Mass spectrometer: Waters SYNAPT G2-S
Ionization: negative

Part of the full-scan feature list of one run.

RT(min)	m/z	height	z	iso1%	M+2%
0.70	145.062	7.5e2	-	-	-
0.76	143.035	1.2e3	-	-	-
0.85	141.019	1.3e3	-	-	-
0.85	115.004	1.3e3	-	-	-
0.85	110.025	1.1e3	-	-	-
0.85	189.004	9.9e2	-	-	-
0.85	157.014	5.7e2	-	-	-
0.91	247.839	1.7e3	-	-	-
0.91	238.891	1.4e3	-	-	-
0.91	134.894	1.3e3	-	-	-
0.91	284.991	7.1e2	-	-	-
0.99	151.887	6.7e2	-	-	-
0.99	152.895	5.7e2	-	-	-
0.99	397.003	5.2e2	-	-	-
1.04	167.035	1.6e3	-	-	-
1.04	199.941	1.3e3	-	-	-
1.04	463.988	1.2e3	-	-	-
1.04	280.988	1.0e3	-	-	-
1.04	228.940	1.0e3	-	-	-
1.04	213.001	9.8e2	-	-	-
1.04	168.890	6.5e2	-	-	-
1.04	370.905	6.4e2	-	-	-
1.04	130.050	6.2e2	-	-	-
1.04	340.067	6.0e2	-	-	-
1.04	160.061	5.3e2	-	-	-
1.04	246.991	4.9e2	-	-	-
1.04	326.933	4.5e2	-	-	-
1.04	270.960	3.7e2	-	-	-
1.04	296.958	3.2e2	-	-	-
1.10	188.056	1.6e3	-	-	-
1.10	421.004	1.2e3	-	-	-
1.10	248.967	8.7e2	-	-	-
1.10	162.893	2.1e2	-	-	-
1.18	291.017	8.4e2	-	-	-
1.18	324.930	6.2e2	-	-	-
1.18	290.088	2.9e2	-	-	-
1.24	418.109	1.6e3	-	-	-
1.24	168.030	1.5e3	-	-	-
1.24	345.012	1.2e3	-	-	-
1.24	234.001	1.2e3	-	-	-
1.24	257.078	1.2e3	-	-	-
1.24	382.099	1.0e3	-	-	-
1.24	245.114	8.9e2	-	-	-
1.24	365.049	8.8e2	-	-	-
1.24	267.095	8.0e2	-	-	-
1.24	365.071	6.3e2	-	-	-
1.24	369.042	2.9e2	-	-	-
1.32	123.008	9.5e2	-	-	-
1.32	323.038	7.8e2	-	-	-
1.32	186.930	5.9e2	-	-	-
1.32	332.963	3.0e2	-	-	-
1.32	172.062	2.2e2	-	-	-
1.38	284.021	1.3e3	-	-	-
1.38	229.119	3.4e2	-	-	-
1.45	146.025	1.2e3	-	-	-
1.45	166.013	1.1e3	-	-	-
1.45	103.040	1.0e3	-	-	-
1.45	152.071	4.1e2	-	-	-
1.45	215.055	3.7e2	-	-	-
1.45	260.002	2.8e2	-	-	-
1.51	102.056	1.5e3	-	-	-
1.51	174.956	9.6e2	-	-	-
1.51	315.002	8.4e2	-	-	-
1.51	122.061	4.6e2	-	-	-
1.57	143.035	1.2e3	-	-	-
1.57	317.051	1.1e3	-	-	-
1.57	423.077	1.0e3	-	-	-
1.57	341.048	9.0e2	-	-	-
1.57	475.039	7.1e2	-	-	-
1.57	232.059	6.9e2	-	-	-
1.57	145.931	6.7e2	-	-	-
1.57	147.045	6.2e2	-	-	-
1.57	338.050	5.7e2	-	-	-
1.57	112.985	5.6e2	-	-	-
1.57	439.017	4.5e2	-	-	-
1.65	219.078	1.5e3	-	-	-
1.65	395.046	1.5e3	-	-	-
1.65	409.062	9.8e2	-	-	-
1.65	302.088	5.8e2	-	-	-
1.65	290.033	4.7e2	-	-	-
1.71	141.019	1.8e3	-	-	-
1.71	152.035	1.6e3	-	-	-
1.71	203.997	1.1e3	-	-	-
1.71	329.050	8.4e2	-	-	-
1.71	217.071	7.8e2	-	-	-
1.71	451.084	5.5e2	-	-	-
1.79	393.065	1.3e3	-	-	-
1.79	116.929	7.7e2	-	-	-
1.85	246.044	1.7e3	-	-	-
1.85	259.987	1.5e3	-	-	-
1.85	293.033	1.2e3	-	-	-
1.85	175.061	1.0e3	-	-	-
1.85	229.071	9.1e2	-	-	-
1.93	373.075	1.2e3	-	-	-
1.93	405.102	1.0e3	-	-	-
1.93	345.081	1.0e3	-	-	-
1.93	431.117	8.9e2	-	-	-
1.99	415.086	1.7e3	-	-	-
1.99	231.086	1.5e3	-	-	-
1.99	195.030	1.5e3	-	-	-
1.99	403.123	1.3e3	-	-	-
1.99	239.056	1.2e3	-	-	-
1.99	485.126	1.2e3	-	-	-
2.05	232.027	1.8e3	-	-	-
2.05	259.081	1.7e3	-	-	-
2.05	387.092	1.7e3	-	-	-
2.05	393.137	1.6e3	-	-	-
2.05	292.085	1.3e3	-	-	-
2.05	313.055	9.1e2	-	-	-
2.05	457.133	8.0e2	-	-	-
2.05	169.050	6.6e2	-	-	-
2.13	351.070	1.5e3	-	-	-
2.19	270.992	1.8e3	-	-	-
2.19	253.071	1.4e3	-	-	-
2.19	370.113	6.7e2	-	-	-
2.27	405.176	1.7e3	-	-	-
2.27	301.128	1.4e3	-	-	-
2.27	277.070	1.2e3	-	-	-
2.27	349.093	1.2e3	-	-	-
2.27	467.117	1.0e3	-	-	-
2.27	221.045	8.6e2	-	-	-
2.33	161.024	1.2e3	-	-	-
2.33	383.044	1.1e3	-	-	-
2.33	355.048	1.1e3	-	-	-
2.41	469.134	1.7e3	-	-	-
2.41	479.115	1.3e3	-	-	-
2.41	329.160	1.2e3	-	-	-
2.41	419.154	1.0e3	-	-	-
2.47	246.040	1.6e3	-	-	-
2.47	321.097	1.2e3	-	-	-
2.47	441.137	1.2e3	-	-	-
2.47	303.054	1.1e3	-	-	-
2.47	417.138	1.1e3	-	-	-
2.47	301.038	9.8e2	-	-	-
2.47	407.097	8.9e2	-	-	-
2.47	365.087	8.2e2	-	-	-
2.61	343.049	1.3e3	-	-	-
2.61	483.147	9.3e2	-	-	-
2.61	217.050	6.6e2	-	-	-
2.67	429.175	1.6e3	-	-	-
2.67	252.086	1.6e3	-	-	-
2.67	447.092	1.2e3	-	-	-
2.67	421.113	1.2e3	-	-	-
2.67	307.119	8.8e2	-	-	-
2.67	169.087	8.8e2	-	-	-
2.75	381.119	1.7e3	-	-	-
2.75	251.091	1.3e3	-	-	-
2.75	254.996	1.3e3	-	-	-
2.75	427.159	9.9e2	-	-	-
2.75	293.102	9.5e2	-	-	-
2.75	437.141	6.3e2	-	-	-
2.75	491.117	5.6e2	-	-	-
2.81	189.055	1.7e3	-	-	-
2.81	325.092	1.6e3	-	-	-
2.81	481.134	9.9e2	-	-	-
2.81	465.138	7.6e2	-	-	-
2.81	473.201	7.5e2	-	-	-
2.81	463.120	6.2e2	-	-	-
2.81	471.146	5.4e2	-	-	-
2.89	297.006	1.5e3	-	-	-
3.00	153.055	7.5e2	-	-	-
3.08	315.181	1.3e3	-	-	-
3.08	229.108	1.2e3	-	-	-
3.08	315.053	1.0e3	-	-	-
3.08	373.148	7.5e2	-	-	-
3.08	327.015	4.8e2	-	-	-
3.14	437.107	1.7e3	-	-	-
3.14	445.170	1.6e3	-	-	-
3.14	431.226	1.6e3	-	-	-
3.14	461.106	1.1e3	-	-	-
3.14	103.004	7.9e2	-	-	-
3.14	233.082	5.8e2	-	-	-
3.22	181.086	1.7e3	-	-	-
3.22	427.142	1.4e3	-	-	-
3.22	489.139	1.2e3	-	-	-
3.22	405.119	1.1e3	-	-	-
3.22	213.998	9.0e2	-	-	-
3.22	477.103	7.3e2	-	-	-
3.22	301.166	7.2e2	-	-	-
3.22	303.053	7.0e2	-	-	-
3.28	309.133	1.6e3	-	-	-
3.28	209.045	1.4e3	-	-	-
3.28	191.071	1.0e3	-	-	-
3.28	185.118	9.5e2	-	-	-
3.28	399.146	8.0e2	-	-	-
3.28	497.200	7.9e2	-	-	-
3.28	433.113	6.3e2	-	-	-
3.28	549.161	5.7e2	-	-	-
3.28	430.141	5.4e2	-	-	-
3.28	473.105	4.8e2	-	-	-
3.28	246.038	4.7e2	-	-	-
3.28	433.043	3.1e2	-	-	-
3.36	431.152	1.6e3	-	-	-
3.36	381.118	1.3e3	-	-	-
3.36	291.086	1.2e3	-	-	-
3.36	509.162	1.0e3	-	-	-
3.36	333.191	8.8e2	-	-	-
3.36	307.115	8.7e2	-	-	-
3.36	227.091	5.6e2	-	-	-
3.36	128.035	4.5e2	-	-	-
3.36	253.144	3.9e2	-	-	-
3.42	451.124	1.4e3	-	-	-
3.42	349.092	1.2e3	-	-	-
3.42	445.189	8.1e2	-	-	-
3.42	247.097	6.3e2	-	-	-
3.42	237.077	5.5e2	-	-	-
3.48	277.105	1.3e3	-	-	-
3.48	403.195	1.2e3	-	-	-
3.48	471.185	1.0e3	-	-	-
3.48	387.162	7.9e2	-	-	-
3.48	494.168	7.8e2	-	-	-
3.48	521.162	5.2e2	-	-	-
3.56	287.051	1.7e3	-	-	-
3.56	217.049	1.1e3	-	-	-
3.56	179.071	9.0e2	-	-	-
3.56	291.123	6.8e2	-	-	-
3.56	493.168	6.4e2	-	-	-
3.56	332.116	5.0e2	-	-	-
3.56	419.150	3.9e2	-	-	-
3.56	157.014	2.5e2	-	-	-
3.61	141.092	1.7e3	-	-	-
3.61	407.095	1.0e3	-	-	-
3.61	131.037	8.4e2	-	-	-
3.61	237.113	5.8e2	-	-	-
3.61	297.171	5.0e2	-	-	-
3.61	259.061	4.1e2	-	-	-
3.69	315.142	1.5e3	-	-	-
3.69	383.096	1.3e3	-	-	-
3.69	275.050	7.5e2	-	-	-
3.69	229.088	2.5e2	-	-	-
3.75	413.108	1.7e3	-	-	-
3.75	407.191	6.1e2	-	-	-
3.75	403.100	4.8e2	-	-	-
3.75	273.076	4.4e2	-	-	-
3.75	321.093	4.3e2	-	-	-
3.75	377.083	4.0e2	-	-	-
3.75	479.154	2.7e2	-	-	-
3.83	473.129	1.5e3	-	-	-
3.83	549.118	1.3e3	-	-	-
3.83	461.067	9.2e2	-	-	-
3.83	421.111	5.0e2	-	-	-
3.83	305.102	4.8e2	-	-	-
3.83	114.027	3.5e2	-	-	-
3.83	384.935	3.2e2	-	-	-
3.89	197.118	1.4e3	-	-	-
3.89	377.144	1.3e3	-	-	-
3.89	471.183	1.3e3	-	-	-
3.89	475.123	8.7e2	-	-	-
3.89	451.124	8.2e2	-	-	-
3.89	235.097	3.7e2	-	-	-
3.89	359.208	2.3e2	-	-	-
3.95	201.022	1.5e3	-	-	-
3.95	479.114	1.5e3	1	23	-
3.95	267.122	1.3e3	-	-	-
3.95	176.028	1.2e3	-	-	-
3.95	399.128	1.0e3	-	-	-
3.95	121.066	2.6e2	-	-	-
4.03	397.112	1.6e3	-	-	-
4.03	419.096	5.3e2	-	-	-
4.03	254.926	3.3e2	-	-	-
4.03	473.168	2.3e2	-	-	-
4.08	343.085	1.6e3	-	-	-
4.08	309.132	1.1e3	-	-	-
4.08	146.961	8.1e2	-	-	-
4.08	345.119	6.9e2	-	-	-
4.08	381.060	4.0e2	-	-	-
4.08	163.040	2.8e2	-	-	-
4.16	279.124	1.3e3	-	-	-
4.16	271.028	1.3e3	-	-	-
4.16	505.133	9.5e2	-	-	-
4.16	528.117	5.9e2	-	-	-
4.16	270.136	2.8e2	-	-	-
4.16	167.918	2.6e2	-	-	-
4.22	469.168	1.4e3	-	-	-
4.22	249.080	1.3e3	-	-	-
4.22	435.130	1.0e3	-	-	-
4.22	111.009	5.7e2	-	-	-
4.22	353.034	5.2e2	-	-	-
4.22	607.235	4.7e2	-	-	-
4.22	279.085	4.0e2	-	-	-
4.22	217.087	3.8e2	-	-	-
4.22	311.022	3.3e2	-	-	-
4.22	259.098	2.6e2	-	-	-
4.30	539.248	1.8e3	1	31	-
4.30	455.190	1.0e3	-	-	-
4.30	217.048	8.8e2	-	-	-
4.30	428.200	8.7e2	-	-	-
4.30	443.152	8.2e2	-	-	-
4.30	259.029	7.2e2	-	-	-
4.30	509.164	6.2e2	-	-	-
4.30	254.915	2.9e2	-	-	-
4.36	313.165	1.7e3	-	-	-
4.36	507.209	1.6e3	-	-	-
4.36	431.192	1.5e3	1	26	-
4.36	335.147	8.6e2	-	-	-
4.36	281.103	5.7e2	-	-	-
4.36	407.135	5.1e2	-	-	-
4.36	475.121	4.1e2	-	-	-
4.36	265.144	3.5e2	-	-	-
4.42	339.018	1.6e3	-	-	-
4.42	225.112	1.3e3	-	-	-
4.42	439.160	1.1e3	-	-	-
4.42	287.054	9.1e2	-	-	-
4.42	443.156	4.1e2	-	-	-
4.42	386.154	4.1e2	-	-	-
4.42	365.086	3.8e2	-	-	-
4.42	463.123	3.2e2	-	-	-
4.42	287.092	2.9e2	-	-	-
4.50	473.110	1.7e3	-	-	-
4.50	389.145	1.4e3	-	-	-
4.50	375.166	1.3e3	-	-	-
4.50	315.182	1.1e3	-	-	-
4.50	329.105	7.9e2	-	-	-
4.50	503.247	3.2e2	-	-	-
4.50	317.196	1.9e2	-	-	-
4.56	361.187	1.7e3	-	-	-
4.56	157.013	9.1e2	-	-	-
4.56	491.082	6.7e2	-	-	-
4.56	393.117	5.1e2	-	-	-
4.64	541.264	1.1e3	-	-	-
4.64	334.132	6.8e2	-	-	-
4.64	209.118	4.9e2	-	-	-
4.64	345.098	4.4e2	-	-	-
4.64	423.164	3.2e2	-	-	-
4.69	273.170	1.2e3	-	-	-
4.69	409.184	3.9e2	-	-	-
4.77	313.037	1.2e3	-	-	-
4.77	449.107	1.2e3	-	-	-
4.77	519.147	5.9e2	-	-	-
4.83	485.071	1.7e3	-	-	-
4.83	475.111	1.6e3	-	-	-
4.83	617.103	1.5e3	-	-	-
4.83	433.110	1.2e3	-	-	-
4.83	512.058	1.2e3	-	-	-
4.83	405.111	1.0e3	-	-	-
4.83	282.991	8.1e2	-	-	-
4.83	287.149	3.7e2	-	-	-
4.83	473.201	3.4e2	-	-	-
4.83	431.220	3.2e2	-	-	-
4.83	283.155	1.9e2	-	-	-
4.89	341.196	1.4e3	-	-	-
4.89	465.137	7.8e2	-	-	-
4.89	217.050	7.1e2	-	-	-
4.89	565.085	5.7e2	-	-	-
4.89	387.202	3.2e2	-	-	-
4.89	331.079	3.1e2	-	-	-
4.89	186.939	2.5e2	-	-	-
4.97	283.117	1.7e3	-	-	-
4.97	183.102	1.2e3	-	-	-
4.97	137.096	7.7e2	-	-	-
4.97	201.113	7.0e2	-	-	-
4.97	150.915	2.4e2	-	-	-
4.97	420.840	1.9e2	-	-	-
5.03	225.113	1.6e3	-	-	-
5.03	453.172	1.4e3	-	-	-
5.03	185.118	1.3e3	-	-	-
5.03	347.206	1.1e3	-	-	-
5.03	535.215	9.4e2	-	-	-
5.03	316.947	8.8e2	-	-	-
5.03	401.181	8.2e2	-	-	-
5.03	384.935	5.8e2	-	-	-
5.03	243.879	5.7e2	-	-	-
5.03	447.186	5.0e2	-	-	-
5.03	247.096	4.3e2	-	-	-
5.03	107.050	1.7e2	-	-	-
5.10	493.167	1.7e3	-	-	-
5.10	433.207	1.7e3	1	28	-
5.10	333.093	1.4e3	-	-	-
5.10	411.127	1.0e3	-	-	-
5.10	101.941	1.0e3	-	-	-
5.10	479.114	4.6e2	-	-	-
5.10	264.981	4.0e2	-	-	-
5.10	257.140	2.7e2	-	-	-
5.10	143.936	2.3e2	-	-	-
5.10	475.842	1.7e2	-	-	-
5.16	567.072	7.7e2	-	-	-
5.16	527.249	6.6e2	-	-	-
5.16	149.061	5.6e2	-	-	-
5.16	232.060	4.2e2	-	-	-
5.16	304.974	3.9e2	-	-	-
5.16	279.121	3.6e2	-	-	-
5.16	365.886	3.5e2	-	-	-
5.16	217.086	3.3e2	-	-	-
5.16	415.196	3.0e2	-	-	-
5.16	114.989	2.0e2	-	-	-
5.16	295.117	2.0e2	-	-	-
5.24	130.966	1.5e3	-	-	-
5.24	151.923	8.4e2	-	-	-
5.24	239.092	7.1e2	-	-	-
5.24	425.143	5.3e2	-	-	-
5.24	397.858	4.7e2	-	-	-
5.24	317.880	4.0e2	-	-	-
5.24	497.235	3.3e2	-	-	-
5.24	167.918	3.2e2	-	-	-
5.24	465.847	2.5e2	-	-	-
5.24	446.905	1.9e2	-	-	-
5.24	352.854	1.5e2	-	-	-
5.30	195.913	1.1e3	-	-	-
5.30	387.238	5.9e2	-	-	-
5.30	378.918	5.2e2	-	-	-
